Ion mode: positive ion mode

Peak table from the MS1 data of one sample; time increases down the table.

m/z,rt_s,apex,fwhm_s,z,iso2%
327.290,391,1.0e4,4,1,-
539.241,391,8.9e3,4,1,-
490.288,391,6.2e3,6,2,-
548.371,391,1.8e4,3,1,-
443.253,391,8.2e3,3,-,-
301.625,391,6.4e3,3,-,-
562.244,391,5.3e3,7,-,-
493.803,391,5.1e3,4,-,-
594.353,392,1.6e4,3,-,-
459.249,392,7.3e3,2,-,-
267.645,392,5.5e3,5,-,-
570.353,392,4.8e3,3,-,-
475.214,392,3.3e4,4,-,-
463.301,392,7.1e3,3,-,-
363.318,392,6.0e3,2,-,-
305.662,392,5.8e3,2,2,-
518.260,392,1.9e4,3,-,-
625.392,392,6.3e3,13,-,-
498.230,392,6.0e3,4,-,-
253.633,392,5.5e3,6,-,-
473.264,393,6.6e3,6,-,-
300.992,393,6.2e3,6,1,-
274.656,393,3.9e4,5,2,-
544.576,393,2.2e4,3,-,-
510.585,393,1.3e4,3,-,-
629.314,393,1.2e4,6,1,-
414.357,393,1.1e4,4,1,-
521.331,393,5.0e3,2,-,-
486.270,393,4.9e3,3,-,-
514.308,393,4.5e3,2,2,-
406.277,393,1.8e4,3,1,-
361.233,393,1.4e4,29,-,-
522.885,393,7.9e3,2,-,-
322.631,393,1.2e4,5,-,-
281.662,393,9.5e3,4,2,-
399.176,393,7.8e3,3,-,-
522.893,393,7.0e3,2,-,-
535.330,393,5.7e3,4,2,-
623.297,394,9.9e3,4,1,-
289.658,394,9.4e3,4,2,-
165.991,394,5.5e3,3,-,-
301.141,394,4.4e3,5,-,-
342.336,394,2.3e4,3,1,-
637.265,394,2.1e4,6,1,6
319.137,394,1.5e4,6,2,-
411.094,394,6.7e3,3,1,26
314.644,394,5.1e3,9,2,-
581.308,394,3.1e4,6,1,-
563.297,394,1.1e4,6,-,-
621.298,395,2.1e4,6,1,-
444.331,395,1.5e4,31,1,-
452.370,395,5.7e3,3,-,-
97.991,395,1.8e4,30,-,-
326.378,395,9.7e3,3,1,-
399.773,395,5.2e3,4,-,-
130.966,395,4.9e3,23,-,-
184.003,396,5.8e3,5,-,-
156.041,396,5.2e3,31,-,-
512.307,396,1.2e4,3,2,-
518.322,396,9.0e3,4,1,-
252.640,397,7.4e3,3,2,-
270.609,397,1.1e4,5,-,-
565.254,397,7.3e3,4,1,-
483.289,397,3.0e4,3,2,-
443.248,397,1.5e4,4,-,-
414.358,397,1.2e4,3,1,-
441.209,397,1.1e4,4,1,-
520.235,397,8.3e3,4,1,48
446.303,397,7.5e3,4,1,-
965.560,397,7.5e3,3,-,-
440.410,397,6.4e3,4,1,-
343.224,397,6.1e3,3,-,-
390.275,397,4.8e3,3,-,-
464.814,398,2.8e4,3,1,-
292.300,398,2.4e4,4,1,-
482.234,398,1.5e4,4,-,-
505.320,398,1.3e4,3,2,-
465.712,398,1.0e4,3,-,-
310.309,398,8.7e3,4,1,-
502.763,398,4.6e3,3,-,-
532.381,398,3.1e4,1,-,-
508.606,398,2.1e4,3,-,-
243.644,398,1.7e4,3,1,-
780.539,398,6.8e3,5,-,-
315.642,398,4.7e3,4,2,-
525.309,398,1.3e4,2,-,-
592.330,398,8.1e3,3,1,-
265.676,398,7.7e3,4,-,-
780.525,398,6.7e3,2,-,-
548.609,399,1.2e4,2,-,-
586.325,399,7.7e3,3,-,-
632.325,399,7.1e3,3,1,-
494.318,399,5.9e3,9,-,-
525.818,399,5.1e3,3,-,-
655.332,399,4.7e3,2,-,-
272.659,399,3.5e4,4,2,-
506.590,399,7.2e3,3,-,-
285.677,399,5.5e3,2,-,-
590.315,399,4.7e3,5,-,-
485.783,399,4.4e3,3,-,-
253.633,399,2.4e4,3,2,-
468.531,399,1.3e4,2,-,-
450.296,399,2.7e4,3,1,-
490.289,399,2.6e4,3,1,-
369.351,399,1.6e4,12,1,-
463.213,399,1.0e4,3,-,-
368.352,400,3.1e4,3,-,-
375.252,400,3.2e4,3,1,-
736.482,400,7.9e3,3,1,-
376.252,400,5.4e3,3,-,-
473.264,400,1.3e4,3,-,-
529.336,400,1.1e4,2,2,-
594.308,401,2.6e4,3,1,-
510.766,401,1.6e4,2,-,-
316.631,401,9.8e3,3,2,-
492.345,401,9.6e3,3,-,-
611.295,401,7.2e3,3,1,-
532.576,401,6.6e3,2,-,-
283.661,401,1.6e4,3,-,-
275.664,401,8.1e3,3,-,-
617.310,401,7.3e3,3,1,-
611.301,401,7.2e3,3,-,-
125.083,401,4.7e3,10,-,-
360.362,402,8.0e3,3,-,-
692.458,402,7.6e3,3,1,-
506.809,402,5.1e3,5,-,-
123.040,402,7.3e3,31,-,-
371.274,403,3.3e4,4,1,-
305.269,403,2.9e4,3,1,6
350.325,403,1.9e4,3,1,-
349.295,403,1.6e4,3,-,-
151.096,403,7.1e3,3,-,-
343.223,403,5.2e3,2,1,-
722.504,403,4.8e3,4,1,-
441.202,403,6.4e3,3,1,-
252.643,403,4.5e3,3,-,-
464.703,403,1.8e4,3,1,-
243.644,403,9.3e3,6,2,-
483.287,403,8.9e3,3,2,-
678.482,403,5.8e3,4,1,-
520.231,403,5.0e3,5,-,-
228.233,404,2.9e4,3,-,-
490.261,404,1.5e4,3,-,-
477.290,404,8.0e3,3,2,-
280.300,404,7.1e3,5,-,-
571.353,404,4.3e3,4,-,-
245.635,404,3.2e4,4,2,-
452.530,404,2.5e4,3,1,-
447.218,404,1.5e4,4,1,-
648.431,404,6.0e3,4,1,-
810.592,404,5.1e3,18,-,-
474.293,404,3.2e4,4,1,-
496.370,404,2.0e4,4,1,-
426.357,404,8.0e3,4,-,-
726.557,404,5.3e3,13,-,-
125.087,404,4.8e3,3,-,-
516.342,404,6.2e3,4,1,-
494.358,405,3.3e4,3,1,-
634.453,405,7.3e3,3,1,-
495.356,405,7.1e3,3,-,-
279.092,405,1.1e4,10,-,-
266.655,405,6.0e3,4,2,-
61.008,405,5.9e3,31,-,-
266.658,405,5.1e3,3,2,-
604.409,406,5.8e3,4,1,-
158.027,406,2.3e4,31,-,-
590.425,406,8.5e3,4,1,-
112.977,406,6.2e3,29,-,-
134.117,406,4.4e3,29,-,-
546.399,407,7.8e3,4,1,-
142.977,408,1.6e4,29,-,-
558.352,408,1.2e4,5,-,-
143.996,408,9.8e3,30,-,-
255.945,408,5.1e3,13,-,-
128.019,408,5.1e3,29,-,-
406.264,408,4.5e3,23,-,-
534.391,408,1.5e4,3,1,-
287.662,408,1.2e4,3,-,-
512.309,408,1.0e4,3,1,-
349.274,408,9.2e3,4,-,-
184.002,408,6.8e3,10,-,-
264.640,408,6.5e3,3,-,-
372.284,408,6.3e3,3,-,-
560.380,408,5.2e3,4,1,-
394.270,408,1.9e4,3,1,-
81.521,408,1.8e4,31,-,-
167.012,408,7.0e3,29,-,-
485.231,408,6.1e3,3,-,-
355.282,409,3.6e4,3,1,3
110.008,409,1.0e4,28,-,-
217.104,409,4.8e3,23,-,-
502.373,409,4.6e3,5,-,-
496.336,409,7.2e3,2,1,-
625.391,409,5.7e3,8,-,-
532.383,409,3.8e4,17,1,-
644.376,409,8.8e3,4,1,-
478.327,409,5.1e3,14,-,-
605.546,410,5.2e3,3,1,-
472.398,410,7.8e3,3,1,-
463.301,410,4.6e3,5,-,-
